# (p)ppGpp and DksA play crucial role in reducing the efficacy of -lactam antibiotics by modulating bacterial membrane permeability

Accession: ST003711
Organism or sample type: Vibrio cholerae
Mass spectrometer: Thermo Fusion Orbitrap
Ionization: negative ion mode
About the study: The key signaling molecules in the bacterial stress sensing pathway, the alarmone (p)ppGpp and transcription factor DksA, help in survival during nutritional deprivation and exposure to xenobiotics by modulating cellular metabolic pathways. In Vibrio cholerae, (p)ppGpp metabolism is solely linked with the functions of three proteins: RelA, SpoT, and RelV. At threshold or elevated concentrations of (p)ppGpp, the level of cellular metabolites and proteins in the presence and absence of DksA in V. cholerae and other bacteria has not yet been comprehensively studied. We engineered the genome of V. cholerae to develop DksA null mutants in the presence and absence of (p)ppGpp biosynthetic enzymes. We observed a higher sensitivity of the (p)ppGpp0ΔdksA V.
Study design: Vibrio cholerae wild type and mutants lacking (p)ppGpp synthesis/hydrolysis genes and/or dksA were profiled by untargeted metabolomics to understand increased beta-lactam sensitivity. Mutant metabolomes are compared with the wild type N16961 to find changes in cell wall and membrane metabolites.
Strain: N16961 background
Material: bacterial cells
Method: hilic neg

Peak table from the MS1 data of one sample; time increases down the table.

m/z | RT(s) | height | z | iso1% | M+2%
305.0822 | 7 | 2.1e4 | - | - | -
222.8504 | 8 | 1.3e4 | - | - | -
197.8079 | 8 | 9.4e3 | - | - | -
259.8164 | 8 | 7.8e3 | - | - | -
426.7264 | 8 | 6.0e3 | - | - | -
208.9310 | 8 | 4.7e3 | - | - | -
213.0557 | 10 | 1.7e4 | - | - | -
158.8466 | 10 | 1.4e4 | - | - | -
186.8835 | 10 | 5.4e3 | - | - | -
220.8533 | 12 | 1.5e4 | - | - | -
218.9598 | 12 | 9.5e3 | - | - | -
184.8864 | 14 | 8.4e3 | - | - | -
516.6330 | 16 | 6.3e3 | - | - | -
334.7835 | 16 | 5.8e3 | - | - | -
187.8610 | 16 | 5.1e3 | - | - | -
676.4047 | 16 | 4.8e3 | - | - | -
343.0000 | 17 | 6.2e3 | - | - | -
102.0640 | 19 | 4.9e3 | - | - | -
140.0237 | 21 | 5.5e3 | - | - | -
522.5502 | 21 | 5.0e3 | - | - | -
600.4748 | 23 | 6.0e3 | - | - | -
219.1755 | 23 | 5.3e3 | - | - | -
598.5975 | 23 | 5.0e3 | - | - | -
84.0089 | 23 | 4.8e3 | - | - | -
422.7373 | 24 | 4.8e3 | - | - | -
167.0713 | 26 | 5.2e3 | - | - | -
232.9248 | 26 | 4.7e3 | - | - | -
286.8929 | 28 | 5.2e3 | - | - | -
296.7598 | 30 | 5.0e3 | - | - | -
145.0869 | 30 | 4.8e3 | - | - | -
748.3407 | 31 | 7.9e3 | - | - | -
608.6261 | 31 | 4.8e3 | - | - | -
776.2936 | 33 | 5.0e3 | - | - | -
684.3913 | 33 | 5.0e3 | - | - | -
374.9855 | 33 | 5.0e3 | - | - | -
459.0425 | 35 | 5.3e3 | - | - | -
840.2443 | 35 | 4.6e3 | - | - | -
746.3441 | 37 | 6.9e3 | - | - | -
121.0390 | 37 | 5.9e3 | - | - | -
994.1005 | 37 | 5.4e3 | - | - | -
302.7462 | 37 | 5.2e3 | - | - | -
165.0223 | 37 | 4.9e3 | - | - | -
544.7224 | 37 | 4.7e3 | - | - | -
154.0369 | 39 | 5.6e3 | - | - | -
438.7057 | 39 | 5.3e3 | - | - | -
188.9717 | 39 | 5.0e3 | - | - | -
157.1233 | 40 | 4.6e4 | - | - | -
212.9209 | 42 | 5.4e3 | - | - | -
472.7790 | 42 | 5.0e3 | - | - | -
356.8359 | 42 | 4.6e3 | - | - | -
648.5248 | 44 | 5.6e3 | - | - | -
175.0012 | 44 | 5.1e3 | - | - | -
343.7420 | 44 | 5.1e3 | - | - | -
968.1416 | 44 | 5.0e3 | - | - | -
129.9756 | 46 | 6.5e3 | - | - | -
490.5912 | 46 | 5.9e3 | - | - | -
588.5683 | 46 | 4.6e3 | - | - | -
177.9030 | 47 | 8.2e3 | - | - | -
524.5446 | 47 | 5.1e3 | - | - | -
113.0242 | 47 | 4.9e3 | - | - | -
528.7476 | 47 | 4.8e3 | - | - | -
378.7968 | 47 | 4.8e3 | - | - | -
143.9155 | 49 | 1.5e4 | - | - | -
114.9339 | 49 | 1.5e4 | - | - | -
99.9256 | 49 | 1.4e4 | - | - | -
171.9468 | 49 | 5.3e3 | - | - | -
118.9267 | 49 | 5.2e3 | - | - | -
255.8222 | 51 | 3.4e4 | - | - | -
117.9285 | 51 | 3.2e4 | - | - | -
115.9205 | 51 | 2.5e4 | - | - | -
259.8164 | 51 | 1.2e4 | - | - | -
100.9334 | 51 | 1.0e4 | - | - | -
489.2776 | 53 | 4.5e4 | 1 | 33 | -
257.8193 | 53 | 3.5e4 | - | - | -
381.2465 | 53 | 1.7e4 | - | - | -
153.8685 | 54 | 4.7e4 | - | - | -
437.1769 | 54 | 4.2e4 | - | - | -
425.2581 | 54 | 3.6e4 | - | - | -
395.1299 | 54 | 3.4e4 | - | - | -
385.1014 | 54 | 3.1e4 | - | - | -
633.4507 | 54 | 2.7e4 | - | - | -
367.2313 | 54 | 2.4e4 | - | - | -
471.2671 | 54 | 1.1e4 | - | - | -
363.2213 | 54 | 1.1e4 | - | - | -
583.2599 | 54 | 9.2e3 | - | - | -
404.2193 | 56 | 1.7e4 | - | - | -
341.1795 | 56 | 1.4e4 | - | - | -
321.1743 | 58 | 3.5e4 | - | - | -
327.1639 | 58 | 1.5e4 | - | - | -
685.4643 | 58 | 1.4e4 | 2 | 72 | -
686.9739 | 60 | 3.4e4 | - | - | -
269.1314 | 60 | 3.2e4 | - | - | -
672.9577 | 60 | 2.3e4 | - | - | -
674.4664 | 60 | 2.0e4 | - | - | -
761.4987 | 60 | 1.9e4 | - | - | -
473.3846 | 63 | 4.2e4 | - | - | -
311.1632 | 65 | 4.6e4 | - | - | -
273.2074 | 65 | 4.3e4 | - | - | -
358.2137 | 65 | 3.1e4 | - | - | -
574.4228 | 65 | 2.6e4 | - | - | -
287.2229 | 67 | 4.9e4 | - | - | -
787.4713 | 67 | 4.3e4 | - | - | -
826.4248 | 67 | 3.9e4 | - | - | -
297.0475 | 67 | 3.8e4 | - | - | -
351.2187 | 67 | 3.4e4 | - | - | -
311.2228 | 67 | 2.1e4 | - | - | -
367.2125 | 69 | 4.3e4 | - | - | -
270.2077 | 69 | 3.9e4 | - | - | -
313.2387 | 69 | 2.6e4 | - | - | -
489.2131 | 70 | 4.8e4 | - | - | -
224.0280 | 70 | 3.0e4 | - | - | -
225.1497 | 70 | 2.6e4 | - | - | -
162.0018 | 70 | 2.3e4 | - | - | -
169.0869 | 70 | 2.2e4 | - | - | -
445.1869 | 72 | 4.5e4 | - | - | -
153.8685 | 72 | 4.4e4 | - | - | -
132.9000 | 72 | 2.6e4 | - | - | -
126.0170 | 72 | 2.0e4 | - | - | -
313.1657 | 72 | 9.6e3 | - | - | -
285.2073 | 74 | 3.3e4 | - | - | -
185.0819 | 74 | 2.7e4 | - | - | -
155.0712 | 74 | 2.6e4 | - | - | -
772.5135 | 74 | 2.0e4 | - | - | -
99.0450 | 74 | 1.7e4 | - | - | -
71.0137 | 74 | 1.4e4 | - | - | -
177.0920 | 74 | 1.3e4 | - | - | -
241.1083 | 74 | 1.2e4 | - | - | -
141.0920 | 74 | 1.2e4 | - | - | -
129.0192 | 74 | 1.1e4 | - | - | -
315.1452 | 74 | 9.8e3 | - | - | -
200.0928 | 76 | 4.0e4 | - | - | -
199.1340 | 76 | 3.1e4 | - | - | -
113.0606 | 76 | 2.8e4 | - | - | -
317.1607 | 76 | 2.7e4 | - | - | -
177.0557 | 76 | 2.6e4 | - | - | -
331.1764 | 76 | 1.7e4 | - | - | -
375.2028 | 76 | 1.6e4 | - | - | -
812.4861 | 76 | 1.5e4 | - | - | -
227.1290 | 76 | 1.3e4 | - | - | -
329.1608 | 76 | 1.3e4 | - | - | -
467.2441 | 76 | 1.2e4 | - | - | -
201.1132 | 76 | 1.1e4 | - | - | -
241.1447 | 76 | 1.0e4 | - | - | -
359.1713 | 76 | 9.4e3 | - | - | -
345.1920 | 76 | 9.1e3 | - | - | -
259.1188 | 76 | 9.0e3 | - | - | -
303.1814 | 76 | 9.0e3 | - | - | -
387.2028 | 76 | 8.6e3 | - | - | -
139.9754 | 76 | 6.1e3 | - | - | -
728.5239 | 78 | 4.1e4 | - | - | -
173.1182 | 78 | 3.6e4 | - | - | -
136.0403 | 78 | 3.5e4 | - | - | -
165.0556 | 78 | 3.1e4 | - | - | -
702.4720 | 78 | 3.0e4 | 1 | 37 | -
185.1183 | 78 | 2.9e4 | - | - | -
702.5084 | 78 | 2.8e4 | 1 | 50 | -
159.1025 | 78 | 2.6e4 | - | - | -
329.2336 | 78 | 2.3e4 | - | - | -
259.1553 | 78 | 2.2e4 | - | - | -
145.0869 | 78 | 2.2e4 | - | - | -
676.4565 | 78 | 2.2e4 | - | - | -
436.2413 | 78 | 1.8e4 | - | - | -
257.1396 | 78 | 1.8e4 | - | - | -
199.0976 | 78 | 1.7e4 | - | - | -
273.1346 | 78 | 1.6e4 | - | - | -
700.4904 | 78 | 1.5e4 | - | - | -
215.0926 | 78 | 1.5e4 | - | - | -
243.1240 | 78 | 1.3e4 | - | - | -
173.0818 | 78 | 1.0e4 | - | - | -
744.4814 | 78 | 1.0e4 | - | - | -
217.1082 | 78 | 8.6e3 | - | - | -
299.1501 | 78 | 8.4e3 | - | - | -
215.1289 | 78 | 7.6e3 | - | - | -
343.1400 | 79 | 4.7e4 | - | - | -
550.2556 | 79 | 4.5e4 | - | - | -
157.0869 | 79 | 4.5e4 | - | - | -
704.4878 | 79 | 4.5e4 | 1 | 43 | -
492.3098 | 79 | 4.5e4 | - | - | -
632.4302 | 79 | 4.2e4 | 1 | 44 | -
691.5121 | 79 | 3.5e4 | 1 | 36 | -
158.0610 | 79 | 3.0e4 | - | - | -
548.2398 | 79 | 2.9e4 | - | - | -
407.2207 | 79 | 2.7e4 | - | - | -
127.0399 | 79 | 2.3e4 | - | - | -
313.1293 | 79 | 2.2e4 | - | - | -
283.1189 | 79 | 2.0e4 | - | - | -
674.4772 | 79 | 1.9e4 | - | - | -
730.5033 | 79 | 1.9e4 | 1 | 30 | -
145.0499 | 79 | 1.9e4 | - | - | -
678.4728 | 79 | 1.8e4 | - | - | -
261.1345 | 79 | 1.8e4 | - | - | -
435.2524 | 79 | 1.5e4 | - | - | -
141.9967 | 79 | 1.3e4 | - | - | -
127.0763 | 79 | 1.2e4 | - | - | -
171.0661 | 79 | 1.1e4 | - | - | -
85.0293 | 79 | 9.8e3 | - | - | -
449.2495 | 79 | 6.1e3 | - | - | -
398.2662 | 81 | 4.0e4 | - | - | -
224.1657 | 81 | 3.3e4 | - | - | -
350.1854 | 81 | 3.3e4 | - | - | -
